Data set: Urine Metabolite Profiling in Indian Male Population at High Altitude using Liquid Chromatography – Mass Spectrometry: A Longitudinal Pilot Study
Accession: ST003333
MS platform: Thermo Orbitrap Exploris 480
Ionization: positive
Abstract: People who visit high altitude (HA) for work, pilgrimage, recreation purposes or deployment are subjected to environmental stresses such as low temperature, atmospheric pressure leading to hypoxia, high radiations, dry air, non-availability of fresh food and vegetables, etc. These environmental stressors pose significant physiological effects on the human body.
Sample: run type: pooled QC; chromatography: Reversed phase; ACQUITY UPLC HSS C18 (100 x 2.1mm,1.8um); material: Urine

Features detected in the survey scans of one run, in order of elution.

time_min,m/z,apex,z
1.38,530.199,3.2e6,-
1.38,198.074,3.0e6,-
1.38,503.150,2.6e6,-
1.38,245.113,2.4e6,-
1.38,169.097,2.4e6,-
1.40,179.118,2.1e7,1
1.40,168.102,9.1e6,-
1.40,142.098,8.5e6,-
1.40,417.144,8.2e6,-
1.40,283.151,7.8e6,-
1.40,171.090,7.7e6,-
1.40,427.194,7.5e6,-
1.40,455.116,6.1e6,-
1.40,339.178,4.7e6,-
1.40,529.133,4.4e6,-
1.40,371.168,4.2e6,-
1.40,515.210,4.1e6,-
1.40,416.215,4.0e6,-
1.40,247.129,3.5e6,-
1.40,230.102,3.5e6,-
1.40,375.159,3.4e6,-
1.40,270.041,3.3e6,-
1.40,306.166,2.6e6,-
1.40,492.209,2.5e6,1
1.40,305.128,2.4e6,-
1.40,191.045,2.4e6,-
1.42,322.077,1.4e7,1
1.42,150.091,9.9e6,-
1.42,164.057,8.8e6,-
1.42,269.150,5.1e6,-
1.42,230.049,4.4e6,-
1.42,420.151,4.3e6,-
1.42,344.059,3.7e6,-
1.42,286.015,3.6e6,-
1.42,453.172,2.8e6,-
1.42,178.090,2.7e6,-
1.42,269.161,2.7e6,-
1.42,311.037,2.6e6,-
1.42,304.067,2.6e6,-
1.43,138.091,1.4e7,-
1.43,152.057,8.1e6,-
1.43,171.113,6.1e6,-
1.43,452.177,4.1e6,1
1.43,305.098,3.2e6,-
1.43,229.032,3.0e6,-
1.43,101.079,3.0e6,-
1.43,148.061,2.7e6,-
1.43,451.120,2.6e6,-
1.45,175.127,2.2e7,1
1.45,121.072,1.6e7,-
1.45,362.102,6.6e6,1
1.46,112.087,1.4e7,-
1.46,233.113,1.3e7,-
1.46,283.140,7.5e6,-
1.46,206.102,6.0e6,-
1.46,264.090,5.1e6,-
1.46,286.092,4.7e6,-
1.46,175.121,4.5e6,-
1.46,261.091,3.6e6,-
1.46,191.103,3.1e6,-
1.46,114.064,3.0e6,-
1.46,358.161,3.0e6,-
1.48,266.069,9.6e6,-
1.48,185.092,7.9e6,1
1.48,271.093,6.4e6,-
1.50,237.087,2.2e7,1
1.50,277.085,1.7e7,1
1.50,169.134,1.4e7,1
1.50,227.139,1.2e7,-
1.50,169.035,8.8e6,-
1.50,285.102,5.6e6,-
1.50,319.066,4.5e6,-
1.50,146.060,4.3e6,1
1.50,167.082,3.3e6,-
1.51,185.092,1.4e7,1
1.51,145.050,1.0e7,-
1.51,156.066,9.5e6,1
1.51,252.090,7.9e6,1
1.51,158.093,4.7e6,-
1.51,174.076,4.1e6,-
1.51,166.050,3.6e6,-
1.51,420.125,3.1e6,-
1.51,322.085,2.8e6,-
1.51,105.037,2.8e6,-
1.53,215.103,8.2e6,1
1.53,267.134,6.5e6,-
1.53,297.058,5.6e6,-
1.53,294.155,5.6e6,1
1.53,443.097,5.5e6,-
1.53,261.054,4.5e6,-
1.53,400.091,3.0e6,-
1.53,198.087,2.8e6,-
1.55,347.193,3.3e6,-
1.55,151.062,3.0e6,-
1.55,298.151,2.7e6,-
1.56,171.088,1.1e7,-
1.56,784.099,1.1e7,1
1.56,165.055,1.0e7,1
1.56,216.033,1.0e7,1
1.56,284.020,8.5e6,1
1.56,1062.157,7.5e6,1
1.56,495.074,6.8e6,1
1.56,704.143,6.0e6,1
1.56,242.114,5.1e6,-
1.56,136.076,5.1e6,-
1.56,341.084,5.0e6,-
1.56,322.071,4.4e6,-
1.56,168.066,4.2e6,-
1.56,300.108,3.8e6,-
1.56,545.051,3.8e6,-
1.56,380.157,3.0e6,-
1.56,1067.112,2.7e6,1
1.58,213.124,1.8e7,1
1.58,199.083,1.3e7,-
1.58,176.128,1.1e7,1
1.58,174.055,1.1e7,1
1.58,226.155,9.4e6,1
1.58,314.092,4.3e6,-
1.58,299.994,3.8e6,-
1.58,582.113,3.5e6,1
1.58,443.112,2.8e6,1
1.59,180.088,7.3e6,1
1.59,263.114,6.3e6,-
1.59,686.135,4.3e6,-
1.59,235.075,4.1e6,-
1.59,259.075,3.6e6,-
1.59,174.118,2.7e6,-
1.61,347.156,1.7e7,1
1.61,230.114,8.6e6,-
1.61,647.144,5.5e6,1
1.61,175.121,5.1e6,-
1.61,180.066,4.3e6,-
1.61,272.113,3.4e6,-
1.61,502.156,3.0e6,1
1.61,200.103,2.5e6,-
1.63,386.113,1.9e7,1
1.63,119.016,1.7e7,-
1.63,156.113,1.2e7,-
1.63,149.043,1.2e7,1
1.63,316.096,6.9e6,-
1.63,250.075,6.8e6,1
1.63,246.097,3.6e6,-
1.63,245.113,3.2e6,-
1.64,110.060,1.9e7,1
1.64,179.037,8.0e6,-
1.64,283.140,6.2e6,1
1.64,203.103,3.9e6,-
1.64,190.017,2.8e6,-
1.64,451.048,2.4e6,-
1.66,195.077,1.2e7,1
1.66,205.053,8.0e6,1
1.66,136.062,7.0e6,-
1.66,149.027,5.1e6,-
1.66,484.149,5.0e6,1
1.66,188.092,4.2e6,-
1.66,248.103,2.8e6,-
1.66,415.117,2.7e6,-
1.66,152.057,2.6e6,-
1.66,269.101,2.5e6,-
1.67,154.086,1.2e7,1
1.67,397.110,9.2e6,1
1.67,217.017,8.2e6,-
1.67,170.081,5.7e6,-
1.67,168.088,5.5e6,-
1.67,387.123,4.8e6,-
1.67,455.116,3.2e6,-
1.67,256.025,2.7e6,-
1.67,202.119,2.4e6,-
1.69,148.051,1.5e7,-
1.69,218.048,1.3e7,1
1.69,137.060,9.4e6,-
1.69,474.161,6.1e6,1
1.69,448.157,3.7e6,1
1.69,375.224,3.7e6,1
1.69,384.188,3.4e6,-
1.69,201.022,2.9e6,-
1.69,140.082,2.8e6,-
1.71,321.082,2.1e7,-
1.71,160.097,1.7e7,1
1.71,343.064,7.7e6,1
1.71,265.085,6.4e6,1
1.72,128.071,2.0e7,1
1.72,237.087,1.1e7,1
1.72,210.076,4.7e6,1
1.72,142.086,4.1e6,-
1.72,454.128,2.7e6,-
1.72,359.038,2.7e6,-
1.72,188.128,2.6e6,-
1.74,145.050,2.1e7,-
1.74,168.063,1.3e7,1
1.74,160.097,1.3e7,1
1.74,166.098,7.8e6,-
1.74,438.108,2.4e6,-
1.76,380.185,1.6e7,1
1.76,112.076,1.4e7,1
1.76,270.156,1.2e7,1
1.76,158.060,1.0e7,-
1.76,541.167,6.0e6,1
1.76,157.076,4.1e6,-
1.76,204.066,3.2e6,-
